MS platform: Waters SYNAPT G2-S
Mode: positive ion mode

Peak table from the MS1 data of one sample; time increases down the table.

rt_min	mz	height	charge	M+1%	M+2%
15.62	827.645	1.1e3	1	81	-
15.62	839.650	9.4e2	1	60	-
15.62	792.706	9.3e2	1	73	-
15.62	832.730	9.3e2	1	66	-
15.62	766.695	7.4e2	1	66	-
15.62	754.686	6.5e2	-	-	-
15.62	740.674	5.4e2	-	-	-
15.62	235.910	4.0e2	-	-	-
15.62	773.605	3.8e2	-	-	-
15.62	251.043	3.4e2	-	-	-
15.62	799.620	3.3e2	-	-	-
15.70	806.722	1.3e3	1	70	-
15.70	827.656	1.1e3	1	77	-
15.70	194.886	1.1e3	-	-	-
15.70	813.630	1.0e3	1	64	-
15.70	818.719	8.4e2	-	-	-
15.70	689.192	8.2e2	-	-	-
15.70	286.989	7.7e2	-	-	-
15.70	282.993	5.8e2	-	-	-
15.70	761.604	5.3e2	-	-	-
15.70	195.112	5.2e2	-	-	-
15.70	826.697	4.6e2	-	-	-
15.70	577.127	4.2e2	-	-	-
15.70	239.148	3.7e2	-	-	-
15.76	815.697	1.4e3	-	-	-
15.76	538.165	1.3e3	-	-	-
15.76	830.664	1.2e3	-	-	-
15.76	523.469	1.1e3	1	34	-
15.76	827.709	1.1e3	-	-	-
15.76	327.965	1.1e3	-	-	-
15.76	787.673	9.8e2	-	-	-
15.76	775.620	9.5e2	-	-	-
15.76	211.913	9.3e2	-	-	-
15.76	844.670	8.3e2	-	-	-
15.76	801.642	7.8e2	-	-	-
15.76	799.674	7.7e2	-	-	-
15.76	794.731	6.1e2	-	-	-
15.76	841.733	5.7e2	-	-	-
15.76	788.607	4.4e2	-	-	-
15.76	599.508	4.4e2	-	-	-
